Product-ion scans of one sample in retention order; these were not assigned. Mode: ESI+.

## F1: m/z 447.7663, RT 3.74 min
    171.0271 -> 32
    229.1129 -> 27
    238.9881 -> 26
    252.8763 -> 46
    254.9935 -> 33
    255.1003 -> 32
    262.1237 -> 40
    284.1434 -> 39
    288.1450 -> 49
    308.9743 -> 39
    309.0506 -> 41
    319.1933 -> 30
    321.1235 -> 58
    323.1011 -> 40
    339.1066 -> 26
    345.1462 -> 57
    348.0788 -> 100
    352.8901 -> 48
    356.8385 -> 31
    409.1685 -> 30
    409.9321 -> 36
    424.0015 -> 32

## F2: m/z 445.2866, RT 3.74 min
    194.9112 -> 45
    198.0723 -> 69
    199.0254 -> 34
    211.1345 -> 75
    221.1375 -> 53
    224.9383 -> 45
    239.0472 -> 38
    251.1249 -> 67
    262.9963 -> 54
    272.9924 -> 35
    274.9414 -> 58
    293.1813 -> 51
    306.9444 -> 39
    309.1825 -> 72
    315.0857 -> 48
    365.1409 -> 44
    368.9026 -> 45
    370.9068 -> 69
    374.0630 -> 65
    394.0965 -> 50
    425.7292 -> 100
    425.7740 -> 69

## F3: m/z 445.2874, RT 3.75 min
    205.1322 -> 83
    218.0950 -> 75
    221.1425 -> 88
    222.1411 -> 59
    236.9837 -> 82
    243.1237 -> 55
    263.1346 -> 68
    264.9221 -> 96
    294.9604 -> 53
    315.1615 -> 82
    319.0771 -> 90
    334.8845 -> 76
    353.1633 -> 71
    371.9354 -> 76
    383.1939 -> 96
    403.0112 -> 67
    406.9553 -> 55
    416.2151 -> 92
    425.7175 -> 88
    429.1381 -> 51
    443.3366 -> 82
    445.2810 -> 100

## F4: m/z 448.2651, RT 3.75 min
    191.1270 -> 59
    225.0456 -> 49
    261.1433 -> 58
    262.1197 -> 79
    276.1068 -> 58
    281.0688 -> 100
    290.9216 -> 56
    304.1679 -> 66
    305.8698 -> 46
    330.8367 -> 48
    332.0388 -> 57
    335.0002 -> 97
    359.2531 -> 72
    386.1443 -> 54
    391.1753 -> 100
    395.2322 -> 55
    397.1351 -> 47
    420.2252 -> 56
    420.2737 -> 63
    425.7276 -> 78
    427.9936 -> 51
    435.2180 -> 44

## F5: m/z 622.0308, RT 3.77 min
    182.9904 -> 14
    241.0610 -> 16
    241.1112 -> 11
    298.9329 -> 13
    320.1166 -> 11
    342.9496 -> 8
    366.8414 -> 11
    373.4402 -> 16
    402.8263 -> 13
    405.0553 -> 14
    413.9829 -> 8
    423.7891 -> 11
    428.9126 -> 8
    451.0095 -> 8
    457.9873 -> 8
    479.0101 -> 11
    526.7870 -> 8
    540.0017 -> 21
    544.7311 -> 17
    558.0190 -> 14
    620.1722 -> 13
    622.0273 -> 100

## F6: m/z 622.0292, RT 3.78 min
    184.0733 -> 11
    241.0812 -> 14
    331.9529 -> 13
    333.1729 -> 16
    347.0585 -> 11
    359.0770 -> 17
    386.8604 -> 11
    386.9739 -> 12
    396.9248 -> 11
    398.0133 -> 8
    399.8318 -> 15
    425.4002 -> 9
    448.3934 -> 16
    449.8926 -> 10
    460.9774 -> 13
    475.9829 -> 15
    480.9522 -> 13
    481.8432 -> 9
    531.9371 -> 9
    541.0178 -> 10
    554.0704 -> 13
    622.0339 -> 100

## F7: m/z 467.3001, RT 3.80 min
    227.1031 -> 45
    239.1509 -> 40
    262.1280 -> 100
    267.1849 -> 70
    268.9641 -> 34
    277.0976 -> 39
    291.0837 -> 29
    302.9477 -> 28
    321.0276 -> 31
    337.1025 -> 36
    341.3978 -> 28
    346.9237 -> 31
    347.1865 -> 30
    359.0375 -> 32
    364.9825 -> 28
    375.2206 -> 31
    391.0807 -> 51
    391.1613 -> 33
    404.9288 -> 29
    413.2909 -> 27
    447.2322 -> 36
    449.0499 -> 29

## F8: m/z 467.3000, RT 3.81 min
    177.1038 -> 100
    213.0322 -> 79
    221.1335 -> 91
    248.9568 -> 85
    271.9738 -> 77
    284.1873 -> 93
    286.9626 -> 43
    288.9513 -> 70
    340.9005 -> 44
    347.1612 -> 51
    351.0757 -> 88
    361.2029 -> 64
    365.9888 -> 85
    367.1423 -> 94
    370.1357 -> 55
    386.9752 -> 66
    396.1463 -> 92
    410.1485 -> 97
    414.9472 -> 45
    428.9688 -> 81
    443.0279 -> 44
    465.2955 -> 54

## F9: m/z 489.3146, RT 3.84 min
    217.1034 -> 62
    286.1086 -> 49
    286.9546 -> 55
    295.8600 -> 100
    312.0186 -> 83
    326.9808 -> 65
    341.1980 -> 48
    353.2202 -> 60
    354.7384 -> 57
    355.8907 -> 44
    361.1741 -> 40
    370.9317 -> 67
    386.8462 -> 57
    389.1082 -> 46
    393.2138 -> 71
    413.0372 -> 75
    415.8907 -> 58
    429.0166 -> 57
    446.7863 -> 37
    453.2051 -> 61
    463.2365 -> 75
    487.3371 -> 60

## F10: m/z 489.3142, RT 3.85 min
    177.1145 -> 100
    251.0821 -> 46
    254.8404 -> 40
    262.9534 -> 36
    275.0461 -> 49
    298.9365 -> 51
    303.1537 -> 39
    331.0922 -> 38
    332.9753 -> 44
    335.8624 -> 63
    339.2127 -> 52
    375.1886 -> 39
    381.8524 -> 49
    391.1844 -> 36
    393.2010 -> 37
    398.0107 -> 51
    407.0631 -> 49
    413.1759 -> 46
    419.2321 -> 48
    466.1607 -> 41
    479.2400 -> 72
    481.2494 -> 46

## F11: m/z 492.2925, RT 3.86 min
    225.0137 -> 71
    277.0977 -> 51
    280.0425 -> 71
    296.2119 -> 67
    305.1644 -> 68
    307.0330 -> 49
    342.9983 -> 66
    347.1461 -> 61
    350.1640 -> 72
    389.0720 -> 42
    391.1805 -> 52
    394.2082 -> 69
    396.9829 -> 62
    413.0011 -> 45
    417.8167 -> 50
    441.8022 -> 52
    456.0225 -> 69
    463.2677 -> 56
    469.7470 -> 100
    479.2078 -> 55
    479.2465 -> 42
    492.2909 -> 83

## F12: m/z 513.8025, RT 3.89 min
    177.1141 -> 80
    215.0738 -> 62
    265.1619 -> 57
    278.1028 -> 52
    284.1411 -> 84
    286.9206 -> 52
    303.9790 -> 72
    305.1607 -> 57
    305.9366 -> 53
    328.0658 -> 69
    333.0963 -> 51
    349.1771 -> 100
    359.9492 -> 51
    373.1008 -> 48
    404.8772 -> 48
    430.0432 -> 47
    435.2302 -> 93
    436.9491 -> 51
    474.2576 -> 51
    497.1750 -> 49
    506.9915 -> 49
    511.1517 -> 46

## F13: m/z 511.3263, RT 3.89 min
    168.0902 -> 56
    177.1044 -> 75
    217.1012 -> 77
    239.1546 -> 87
    240.1560 -> 58
    280.9090 -> 70
    294.8937 -> 59
    309.1981 -> 66
    316.8885 -> 67
    316.9749 -> 52
    336.9842 -> 61
    346.4190 -> 58
    349.1845 -> 66
    406.8753 -> 54
    411.8735 -> 100
    424.4620 -> 54
    441.0776 -> 53
    450.8960 -> 60
    458.7366 -> 54
    476.0411 -> 55
    476.9455 -> 66
    491.0584 -> 84

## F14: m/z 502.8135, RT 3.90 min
    177.1138 -> 59
    188.0962 -> 47
    199.2097 -> 100
    219.1205 -> 64
    255.9362 -> 88
    324.9511 -> 53
    334.9482 -> 39
    339.2153 -> 38
    353.4331 -> 66
    354.9722 -> 40
    356.9333 -> 58
    358.0222 -> 38
    366.8219 -> 43
    372.9216 -> 44
    389.0639 -> 41
    392.9200 -> 55
    393.2094 -> 43
    398.8886 -> 69
    443.1325 -> 39
    445.0858 -> 57
    479.2579 -> 47
    486.1524 -> 50

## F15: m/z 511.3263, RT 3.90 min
    177.1083 -> 58
    199.0933 -> 58
    224.1900 -> 100
    232.1269 -> 100
    233.0666 -> 58
    266.1821 -> 84
    268.0686 -> 55
    283.1716 -> 60
    297.9933 -> 52
    371.2279 -> 52
    380.1400 -> 55
    382.9611 -> 63
    404.4867 -> 53
    419.2328 -> 58
    423.0786 -> 59
    424.4674 -> 50
    436.8225 -> 61
    450.1315 -> 51
    464.2655 -> 70
    474.8947 -> 56
    493.2405 -> 53
    509.1896 -> 61

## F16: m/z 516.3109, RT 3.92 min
    175.0956 -> 25
    221.1418 -> 28
    228.9789 -> 31
    244.8878 -> 23
    256.9541 -> 36
    280.8062 -> 28
    286.0926 -> 29
    317.0035 -> 41
    328.9866 -> 44
    353.9644 -> 29
    370.8981 -> 23
    371.8710 -> 35
    375.0498 -> 31
    379.0696 -> 28
    391.1957 -> 26
    428.9566 -> 41
    453.1906 -> 27
    481.1633 -> 27
    481.2987 -> 23
    499.3160 -> 33
    513.2811 -> 100
    513.7648 -> 33

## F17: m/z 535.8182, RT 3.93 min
    200.0987 -> 55
    210.1119 -> 85
    234.9012 -> 65
    249.1408 -> 82
    262.9970 -> 65
    265.1608 -> 64
    284.1333 -> 72
    309.2038 -> 55
    310.9506 -> 100
    338.9481 -> 54
    348.1738 -> 58
    353.2169 -> 51
    368.9458 -> 64
    374.0547 -> 50
    376.8487 -> 90
    385.9142 -> 66
    399.0525 -> 82
    427.0574 -> 55
    430.9274 -> 54
    440.8993 -> 51
    517.2682 -> 74
    525.2935 -> 100

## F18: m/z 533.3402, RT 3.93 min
    177.1200 -> 51
    217.1042 -> 66
    221.1360 -> 100
    242.9295 -> 70
    243.1226 -> 63
    303.9594 -> 44
    309.1853 -> 79
    337.1019 -> 51
    342.2270 -> 77
    356.9091 -> 100
    372.6940 -> 54
    378.8152 -> 60
    380.9532 -> 53
    422.1488 -> 45
    436.9539 -> 54
    448.1288 -> 69
    461.2737 -> 55
    489.1573 -> 56
    498.9640 -> 53
    514.0851 -> 55
    514.2690 -> 57
    530.2688 -> 57

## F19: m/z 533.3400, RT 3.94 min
    166.0860 -> 53
    177.1094 -> 90
    188.1054 -> 73
    195.1228 -> 39
    219.1243 -> 43
    221.1395 -> 100
    222.1433 -> 43
    262.1213 -> 61
    285.9606 -> 47
    304.9482 -> 40
    337.1932 -> 52
    347.9035 -> 46
    384.9560 -> 47
    388.0107 -> 40
    396.9893 -> 44
    401.7314 -> 64
    415.2460 -> 43
    415.8757 -> 55
    463.2540 -> 73
    496.3037 -> 57
    499.2716 -> 45
    512.9388 -> 37

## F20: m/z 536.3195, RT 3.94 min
    175.0979 -> 75
    221.1418 -> 64
    222.1446 -> 86
    271.2071 -> 71
    287.1457 -> 61
    322.9261 -> 79
    346.0076 -> 97
    356.1768 -> 65
    361.7314 -> 71
    376.9879 -> 69
    403.9487 -> 91
    405.9190 -> 85
    419.2226 -> 100
    432.9694 -> 66
    436.2231 -> 66
    448.0227 -> 62
    481.2610 -> 68
    513.7687 -> 61
    518.1674 -> 93
    520.9678 -> 66
    522.0435 -> 83
    523.2733 -> 71

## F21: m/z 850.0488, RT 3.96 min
    259.0620 -> 6
    395.2273 -> 13
    441.9969 -> 6
    459.0053 -> 9
    490.9579 -> 5
    511.9024 -> 10
    517.0183 -> 5
    563.9481 -> 5
    614.8632 -> 9
    629.0215 -> 6
    629.7943 -> 10
    644.9688 -> 9
    672.8525 -> 6
    695.9778 -> 7
    700.7172 -> 6
    711.0201 -> 7
    714.0007 -> 6
    751.6530 -> 8
    769.4668 -> 7
    781.2202 -> 7
    807.9988 -> 100
    808.9966 -> 19

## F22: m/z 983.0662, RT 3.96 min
    359.0196 -> 10
    368.8962 -> 20
    536.8159 -> 10
    540.7916 -> 16
    566.0649 -> 14
    610.8051 -> 13
    613.1770 -> 14
    620.8940 -> 10
    637.8328 -> 10
    644.9610 -> 12
    660.1554 -> 14
    683.8189 -> 10
    710.7739 -> 12
    853.6974 -> 20
    855.1571 -> 11
    855.8835 -> 20
    885.8602 -> 10
    922.0086 -> 100
    923.0248 -> 57
    926.7238 -> 16
    928.8333 -> 10
    980.0867 -> 13

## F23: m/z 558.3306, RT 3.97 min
    210.1174 -> 100
    227.0746 -> 56
    239.1479 -> 88
    244.1197 -> 69
    262.1256 -> 72
    284.9534 -> 60
    314.9562 -> 54
    346.0708 -> 57
    363.0452 -> 57
    371.2325 -> 61
    390.8948 -> 76
    411.8955 -> 55
    435.2127 -> 76
    437.2425 -> 63
    450.9006 -> 59
    479.2340 -> 60
    488.1136 -> 54
    513.2813 -> 82
    525.2762 -> 63
    528.5939 -> 70
    538.8042 -> 60
    551.3215 -> 85

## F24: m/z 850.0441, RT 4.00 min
    252.8383 -> 17
    314.9038 -> 19
    320.7533 -> 18
    360.1908 -> 14
    456.8534 -> 17
    470.1740 -> 15
    472.9781 -> 12
    486.2875 -> 20
    486.7972 -> 14
    490.7263 -> 12
    549.9580 -> 16
    589.7211 -> 13
    612.8855 -> 17
    617.4435 -> 26
    640.7455 -> 13
    643.8420 -> 13
    694.7930 -> 10
    710.2047 -> 14
    725.7399 -> 17
    748.8785 -> 11
    807.9936 -> 100
    808.9941 -> 30

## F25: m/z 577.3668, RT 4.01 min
    177.1103 -> 65
    195.1189 -> 34
    221.1488 -> 48
    223.1524 -> 63
    278.0196 -> 41
    283.1806 -> 100
    312.1917 -> 35
    332.1784 -> 29
    337.0254 -> 42
    349.1764 -> 33
    373.8008 -> 43
    376.9548 -> 35
    393.2047 -> 38
    395.9061 -> 44
    419.2351 -> 31
    420.2341 -> 32
    430.8327 -> 32
    431.7673 -> 31
    463.9704 -> 33
    480.2476 -> 31
    547.3726 -> 31
    551.2948 -> 48

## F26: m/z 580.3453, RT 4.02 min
    212.1359 -> 42
    221.1402 -> 52
    258.8048 -> 57
    300.0985 -> 34
    322.9085 -> 33
    375.2057 -> 100
    378.9410 -> 35
    391.1929 -> 42
    398.6739 -> 53
    406.9475 -> 57
    417.9732 -> 34
    435.2224 -> 63
    438.2604 -> 43
    441.2475 -> 37
    448.7476 -> 33
    473.1611 -> 38
    483.1910 -> 36
    493.0542 -> 35
    525.2826 -> 46
    526.3156 -> 42
    538.3550 -> 36
    551.2947 -> 35

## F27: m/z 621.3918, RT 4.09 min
    177.1147 -> 80
    188.1071 -> 40
    220.9122 -> 41
    221.1388 -> 100
    225.1551 -> 41
    239.1541 -> 34
    309.1909 -> 44
    310.9973 -> 44
    329.2392 -> 40
    353.2238 -> 44
    371.2267 -> 50
    375.1942 -> 38
    391.8661 -> 43
    428.0986 -> 40
    459.0804 -> 43
    480.2542 -> 41
    504.6747 -> 39
    523.2775 -> 54
    525.2747 -> 34
    542.9972 -> 45
    575.3603 -> 47
    591.6246 -> 48

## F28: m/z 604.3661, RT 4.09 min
    182.0815 -> 75
    205.0050 -> 61
    219.1176 -> 73
    221.1390 -> 75
    283.1701 -> 65
    290.9419 -> 86
    308.1779 -> 67
    309.1917 -> 96
    324.7711 -> 63
    348.9173 -> 79
    357.2186 -> 63
    402.7611 -> 70
    437.2401 -> 55
    450.9095 -> 60
    462.9529 -> 70
    479.2521 -> 68
    494.9439 -> 69
    519.0027 -> 82
    527.5158 -> 100
    540.6602 -> 67
    557.3040 -> 85
    601.3183 -> 71

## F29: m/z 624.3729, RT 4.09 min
    199.0933 -> 12
    199.1246 -> 13
    221.1315 -> 10
    234.1295 -> 15
    309.1848 -> 15
    311.1414 -> 17
    329.2200 -> 12
    331.1679 -> 13
    349.1819 -> 10
    422.0519 -> 11
    437.2717 -> 10
    455.0282 -> 9
    458.4013 -> 14
    472.9037 -> 11
    490.9203 -> 9
    505.4776 -> 9
    509.2912 -> 11
    522.7723 -> 10
    591.6180 -> 11
    606.3445 -> 14
    622.0255 -> 100
    622.3878 -> 11

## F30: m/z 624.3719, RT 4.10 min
    177.1107 -> 11
    233.9384 -> 15
    237.9783 -> 16
    243.1153 -> 11
    360.1813 -> 15
    362.2981 -> 11
    377.2129 -> 10
    397.2545 -> 25
    417.0657 -> 13
    441.0182 -> 10
    458.7076 -> 10
    470.7001 -> 10
    470.9770 -> 10
    482.2737 -> 9
    488.8990 -> 9
    504.7459 -> 11
    529.3102 -> 9
    545.0907 -> 14
    551.3110 -> 11
    556.0626 -> 10
    609.0035 -> 11
    622.0327 -> 100

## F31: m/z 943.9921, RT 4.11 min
    315.8946 -> 14
    325.0516 -> 9
    336.1884 -> 8
    364.8398 -> 9
    424.2809 -> 11
    514.0193 -> 8
    586.2606 -> 11
    591.3272 -> 9
    618.2252 -> 10
    630.6893 -> 8
    646.5704 -> 9
    661.6765 -> 11
    670.2828 -> 9
    688.7515 -> 11
    693.2571 -> 8
    710.0728 -> 12
    716.2391 -> 8
    758.5608 -> 9
    770.8350 -> 8
    824.6258 -> 9
    940.7126 -> 9
    944.0034 -> 100

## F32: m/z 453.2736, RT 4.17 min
    177.1113 -> 75
    224.9677 -> 100
    273.1264 -> 74
    281.1548 -> 79
    290.9385 -> 51
    302.9647 -> 75
    321.0953 -> 98
    321.1263 -> 91
    350.2204 -> 68
    352.9420 -> 65
    353.6792 -> 61
    361.2249 -> 61
    367.3078 -> 85
    373.0723 -> 61
    393.0655 -> 90
    394.2085 -> 58
    403.7078 -> 66
    435.2338 -> 68

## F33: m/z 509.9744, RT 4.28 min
    197.0846 -> 60
    210.1133 -> 71
    221.1371 -> 70
    239.1507 -> 68
    248.8702 -> 63
    341.0937 -> 61
    358.8333 -> 72
    382.9974 -> 60
    416.2018 -> 61
    419.2237 -> 100
    424.4797 -> 86
    426.9792 -> 61
    437.1313 -> 74
    451.4874 -> 80
    454.7618 -> 81
    455.2061 -> 64
    489.5807 -> 85

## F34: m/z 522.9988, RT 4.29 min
    175.0871 -> 100
    177.1093 -> 62
    182.0558 -> 72
    262.1180 -> 88
    274.9808 -> 86
    305.9747 -> 76
    325.2087 -> 68
    334.9132 -> 73
    358.1837 -> 80
    358.2489 -> 76
    366.9004 -> 87
    393.2006 -> 62
    395.4772 -> 76
    399.0012 -> 68
    408.0525 -> 72
    415.2542 -> 62
    424.7130 -> 64
    428.9692 -> 61
    435.2249 -> 83
    437.7151 -> 65
    446.2310 -> 64
    512.7647 -> 72

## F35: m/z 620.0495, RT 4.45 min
    190.1155 -> 55
    221.1383 -> 77
    240.1096 -> 93
    260.9436 -> 45
    305.1476 -> 39
    349.1935 -> 34
    353.2165 -> 95
    382.7565 -> 36
    397.0990 -> 36
    434.8907 -> 80
    447.8416 -> 40
    448.7006 -> 33
    467.0117 -> 47
    470.0813 -> 36
    486.9249 -> 40
    488.4623 -> 33
    508.2695 -> 38
    523.2839 -> 34
    551.2945 -> 100
    555.0196 -> 38
    579.7713 -> 57
    582.2182 -> 39

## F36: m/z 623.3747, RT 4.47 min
    177.1176 -> 67
    349.2208 -> 57
    351.1956 -> 49
    378.1919 -> 73
    383.2423 -> 54
    391.8895 -> 60
    451.1569 -> 63
    454.9185 -> 69
    472.1706 -> 50
    475.1672 -> 52
    503.0870 -> 56
    506.5993 -> 51
    508.9699 -> 64
    532.9592 -> 100
    534.0009 -> 57
    535.9321 -> 53
    560.9720 -> 50
    579.0402 -> 49
    587.1729 -> 52
    595.3248 -> 71
    599.3245 -> 56
    613.3463 -> 70

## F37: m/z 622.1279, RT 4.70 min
    177.1224 -> 61
    190.0935 -> 62
    196.0913 -> 71
    199.0931 -> 100
    240.1148 -> 62
    241.1215 -> 70
    254.1399 -> 72
    257.1046 -> 57
    287.1621 -> 64
    302.1055 -> 67
    327.2007 -> 62
    357.0526 -> 77
    361.0356 -> 56
    371.2216 -> 67
    427.7265 -> 56
    435.2135 -> 56
    437.2391 -> 66
    450.1559 -> 55
    451.7343 -> 56
    463.7753 -> 56
    525.2768 -> 81
    564.2967 -> 62

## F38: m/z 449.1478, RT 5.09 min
    161.0679 -> 8
    199.0849 -> 8
    227.1483 -> 5
    239.0428 -> 5
    274.9101 -> 7
    275.8753 -> 9
    280.0626 -> 7
    296.1922 -> 4
    297.0455 -> 6
    306.0312 -> 4
    315.0001 -> 4
    324.9298 -> 6
    337.0226 -> 100
    349.0037 -> 5
    355.0375 -> 20
    366.9661 -> 6
    373.9893 -> 6
    393.0882 -> 51
    394.1033 -> 5
    401.3204 -> 5
    411.0895 -> 5
    446.1795 -> 6

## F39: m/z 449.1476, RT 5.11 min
    175.0199 -> 13
    210.1166 -> 10
    211.0481 -> 5
    240.1092 -> 13
    254.9796 -> 11
    256.8892 -> 5
    280.8123 -> 7
    281.1972 -> 7
    285.0030 -> 8
    287.0574 -> 6
    316.9388 -> 6
    324.0674 -> 5
    325.8309 -> 8
    330.9723 -> 6
    337.0241 -> 100
    338.0214 -> 7
    338.1716 -> 7
    339.0275 -> 6
    366.9970 -> 9
    393.0895 -> 44
    394.0912 -> 11
    398.0491 -> 7

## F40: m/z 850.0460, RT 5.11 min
    326.2181 -> 12
    406.9100 -> 10
    493.0936 -> 10
    510.8933 -> 16
    568.8513 -> 11
    568.9224 -> 10
    660.2820 -> 14
    679.8013 -> 15
    683.9260 -> 12
    686.0847 -> 15
    692.0477 -> 11
    702.3973 -> 10
    703.1863 -> 17
    727.8233 -> 12
    730.9122 -> 16
    735.0508 -> 16
    770.8422 -> 14
    777.0103 -> 12
    790.0153 -> 16
    808.0070 -> 100
    809.0157 -> 13
    810.0256 -> 11

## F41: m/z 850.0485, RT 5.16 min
    211.1133 -> 13
    290.8086 -> 10
    300.2622 -> 12
    304.0375 -> 13
    309.1815 -> 10
    329.1325 -> 10
    481.0221 -> 12
    498.8202 -> 16
    547.8798 -> 10
    591.0840 -> 10
    605.1498 -> 10
    617.0156 -> 14
    629.5034 -> 12
    629.8849 -> 9
    638.9370 -> 12
    674.7108 -> 12
    675.9923 -> 12
    686.1559 -> 9
    724.6959 -> 11
    796.7823 -> 11
    808.0045 -> 100
    808.9905 -> 27

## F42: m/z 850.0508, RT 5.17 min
    286.9542 -> 11
    335.1801 -> 11
    335.9372 -> 11
    408.9172 -> 13
    429.6772 -> 15
    492.7282 -> 14
    495.0633 -> 11
    505.7625 -> 12
    517.6613 -> 11
    523.4750 -> 11
    620.9193 -> 10
    623.4249 -> 9
    640.0274 -> 10
    646.7114 -> 11
    695.0522 -> 13
    718.0156 -> 10
    730.9573 -> 9
    740.7540 -> 13
    747.9299 -> 9
    783.7725 -> 9
    808.0024 -> 100
    809.0059 -> 21

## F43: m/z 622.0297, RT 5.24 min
    122.0178 -> 11
    265.0379 -> 10
    289.9789 -> 8
    290.0084 -> 12
    326.7627 -> 10
    332.9761 -> 9
    335.2298 -> 11
    338.0975 -> 8
    365.1654 -> 14
    382.9172 -> 10
    389.4398 -> 12
    397.1884 -> 10
    402.1961 -> 15
    446.2685 -> 11
    464.3072 -> 9
    477.9927 -> 15
    481.9659 -> 14
    508.9758 -> 14
    526.2441 -> 14
    534.2143 -> 10
    540.0146 -> 32
    622.0270 -> 100

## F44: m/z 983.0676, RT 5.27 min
    221.1105 -> 11
    224.0662 -> 12
    263.8949 -> 12
    345.0728 -> 13
    403.8741 -> 12
    461.9453 -> 14
    504.0032 -> 20
    565.7392 -> 12
    597.1313 -> 12
    660.9970 -> 18
    687.0105 -> 18
    692.4200 -> 14
    724.3266 -> 19
    734.8579 -> 13
    814.0260 -> 12
    850.0233 -> 17
    896.7690 -> 14
    904.1425 -> 12
    922.0095 -> 100
    922.9980 -> 16
    927.6353 -> 12
    943.9824 -> 15

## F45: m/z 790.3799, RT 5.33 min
    249.1181 -> 3
    267.1217 -> 47
    268.1314 -> 2
    269.1327 -> 3
    281.1047 -> 7
    387.1776 -> 65
    388.1873 -> 22
    390.1953 -> 2
    404.2134 -> 5
    409.1625 -> 100
    513.9931 -> 2
    688.6191 -> 2

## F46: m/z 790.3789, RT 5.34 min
    203.2120 -> 5
    217.0853 -> 3
    229.0892 -> 2
    231.0975 -> 3
    263.0873 -> 3
    265.1620 -> 3
    267.1215 -> 26
    268.1275 -> 9
    269.1462 -> 3
    302.8320 -> 2
    346.9055 -> 3
    387.1819 -> 100
    387.4750 -> 3
    388.1828 -> 23
    389.1835 -> 4
    406.3052 -> 3
    409.1579 -> 97
    547.0076 -> 3
    589.0677 -> 3
    620.7413 -> 3
    664.9964 -> 3
    755.2592 -> 3

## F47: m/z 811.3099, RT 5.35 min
    335.0584 -> 2
    356.9627 -> 2
    405.0659 -> 2
    409.1611 -> 12
    410.1633 -> 6
    425.0610 -> 3
    425.1355 -> 100
    426.1382 -> 24
    427.1497 -> 4
    429.1747 -> 4
    445.1328 -> 3
    484.8720 -> 2
    630.6297 -> 2
    639.5189 -> 2
    717.1681 -> 2

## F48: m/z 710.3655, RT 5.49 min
    236.0961 -> 25
    247.1163 -> 35
    284.1227 -> 20
    331.0152 -> 21
    336.2558 -> 23
    348.1473 -> 27
    354.2652 -> 100
    355.2606 -> 20
    437.3069 -> 23
    439.1895 -> 34
    449.2005 -> 41
    452.7148 -> 44
    455.3109 -> 43
    456.3174 -> 40
    494.3313 -> 23
    538.3516 -> 24
    539.2571 -> 76
    611.8332 -> 19
    616.8978 -> 21
    629.8345 -> 25
    702.3124 -> 67
    703.3162 -> 54

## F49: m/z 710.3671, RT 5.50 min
    239.1089 -> 12
    301.1476 -> 20
    328.1615 -> 14
    348.1569 -> 11
    354.2618 -> 100
    355.2700 -> 14
    437.3003 -> 25
    438.2095 -> 12
    438.3058 -> 11
    439.1966 -> 16
    449.2010 -> 42
    452.7126 -> 14
    453.2124 -> 13
    455.3099 -> 30
    456.2190 -> 39
    520.3342 -> 20
    529.2383 -> 14
    538.3494 -> 14
    539.2532 -> 24
    539.3519 -> 11
    702.3146 -> 59
    703.3347 -> 19

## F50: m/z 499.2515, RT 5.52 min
    241.1470 -> 11
    241.9813 -> 9
    254.8660 -> 7
    271.1061 -> 8
    282.0760 -> 10
    285.9622 -> 9
    289.9742 -> 9
    295.0685 -> 9
    301.0990 -> 12
    319.7519 -> 14
    329.1215 -> 8
    339.1783 -> 9
    341.0176 -> 7
    341.9335 -> 9
    353.2064 -> 8
    357.0689 -> 7
    369.9417 -> 10
    383.0034 -> 8
    425.1082 -> 8
    445.1904 -> 6
    453.0026 -> 9
    499.2511 -> 100

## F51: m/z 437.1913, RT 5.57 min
    230.9730 -> 10
    254.0688 -> 8
    263.0295 -> 5
    272.8978 -> 10
    276.9514 -> 9
    277.1462 -> 8
    284.0914 -> 11
    290.9598 -> 7
    293.1851 -> 12
    310.1439 -> 5
    312.9610 -> 12
    313.1985 -> 6
    315.1985 -> 7
    323.0961 -> 10
    345.0669 -> 6
    367.0096 -> 6
    377.0441 -> 8
    412.0735 -> 10
    418.2165 -> 6
    423.0476 -> 9
    430.4377 -> 6
    437.1913 -> 100

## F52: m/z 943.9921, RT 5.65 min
    324.9191 -> 12
    342.2083 -> 17
    366.0247 -> 10
    383.2637 -> 13
    475.2030 -> 12
    498.1435 -> 23
    504.9552 -> 14
    509.6131 -> 14
    516.8288 -> 14
    579.1017 -> 12
    601.1110 -> 11
    628.5806 -> 18
    686.8398 -> 13
    711.9324 -> 11
    736.7444 -> 14
    739.2494 -> 11
    758.8409 -> 13
    775.8789 -> 16
    789.6753 -> 11
    807.9424 -> 14
    860.1315 -> 11
    943.9973 -> 100

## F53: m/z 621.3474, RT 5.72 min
    176.0301 -> 59
    184.1659 -> 46
    201.0300 -> 55
    317.1272 -> 47
    331.1268 -> 38
    347.0008 -> 54
    355.0781 -> 41
    396.0933 -> 70
    406.1578 -> 51
    407.6699 -> 52
    409.1707 -> 100
    424.4696 -> 60
    439.0697 -> 58
    456.2499 -> 49
    462.1564 -> 37
    470.3163 -> 34
    478.9628 -> 37
    489.1347 -> 52
    505.1397 -> 41
    540.0062 -> 38
    604.3383 -> 48
    607.0098 -> 38

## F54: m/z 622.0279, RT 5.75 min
    240.9296 -> 10
    245.1503 -> 10
    247.9393 -> 11
    251.0426 -> 10
    321.2550 -> 9
    340.8728 -> 11
    344.1441 -> 10
    355.2678 -> 13
    379.1316 -> 8
    409.1746 -> 24
    410.1823 -> 21
    414.8704 -> 10
    424.1049 -> 12
    437.1257 -> 10
    438.1990 -> 14
    455.9846 -> 17
    461.1699 -> 10
    498.8158 -> 11
    536.8017 -> 9
    561.0143 -> 11
    561.0468 -> 10
    622.0356 -> 100

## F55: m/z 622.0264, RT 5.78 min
    167.0831 -> 11
    167.9933 -> 10
    292.1434 -> 16
    355.0183 -> 11
    366.9083 -> 9
    391.0405 -> 10
    412.9097 -> 9
    425.0387 -> 15
    425.8373 -> 14
    438.1967 -> 11
    445.1625 -> 13
    465.4117 -> 12
    498.9475 -> 12
    503.1019 -> 10
    514.8726 -> 11
    524.1653 -> 12
    528.6014 -> 9
    539.9958 -> 17
    540.0319 -> 11
    558.0242 -> 24
    579.1169 -> 11
    622.0351 -> 100

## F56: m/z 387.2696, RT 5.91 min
    222.8040 -> 5
    265.0778 -> 8
    265.1605 -> 14
    280.8862 -> 7
    286.0621 -> 6
    293.1532 -> 8
    310.9744 -> 4
    313.0211 -> 8
    339.2142 -> 4
    343.2205 -> 6
    353.1715 -> 9
    355.1739 -> 9
    367.1574 -> 4
    370.2213 -> 7
    387.2721 -> 100

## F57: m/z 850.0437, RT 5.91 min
    201.0061 -> 10
    231.1454 -> 12
    240.0069 -> 8
    367.2228 -> 11
    413.3319 -> 8
    437.1942 -> 100
    438.1876 -> 9
    477.1704 -> 8
    552.3374 -> 9
    581.2120 -> 8
    589.2865 -> 11
    650.0947 -> 10
    665.0405 -> 9
    673.1976 -> 7
    691.4583 -> 8
    727.1785 -> 9
    752.6114 -> 8
    793.4065 -> 8
    808.0068 -> 88
    808.9959 -> 16
    810.0087 -> 8
    812.1208 -> 11

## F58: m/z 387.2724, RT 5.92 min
    178.0860 -> 10
    204.9103 -> 5
    234.1228 -> 6
    256.0158 -> 5
    265.1652 -> 11
    295.1711 -> 6
    314.2012 -> 9
    366.8528 -> 6
    385.4126 -> 8
    387.2711 -> 100

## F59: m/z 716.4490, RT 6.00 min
    183.1167 -> 20
    195.0041 -> 20
    201.1337 -> 22
    207.1369 -> 16
    218.9075 -> 17
    282.9640 -> 20
    306.2334 -> 16
    312.9147 -> 23
    313.2820 -> 14
    341.9437 -> 18
    357.3541 -> 15
    370.2250 -> 15
    395.9876 -> 21
    517.0696 -> 17
    586.3705 -> 19
    590.9856 -> 14
    630.9713 -> 14
    663.3010 -> 15
    680.4599 -> 15
    698.4351 -> 100
    713.2788 -> 18
    714.2957 -> 27

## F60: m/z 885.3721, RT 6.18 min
    270.0145 -> 16
    335.1601 -> 19
    347.2012 -> 15
    347.9689 -> 16
    400.0948 -> 17
    466.8690 -> 13
    526.0618 -> 16
    553.5240 -> 15
    586.7072 -> 26
    588.0409 -> 13
    617.3146 -> 13
    624.3369 -> 23
    645.2867 -> 16
    656.9767 -> 14
    693.0712 -> 14
    706.2875 -> 17
    727.2282 -> 14
    765.3479 -> 12
    766.3367 -> 17
    824.1957 -> 19
    825.3568 -> 47
    885.3826 -> 100

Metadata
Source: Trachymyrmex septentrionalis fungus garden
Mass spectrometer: maXis
Material: fungus garden
Method: C18 reversed phase, ESI, maXis Q-TOF
Extract: dichloromethane/methanol
Project: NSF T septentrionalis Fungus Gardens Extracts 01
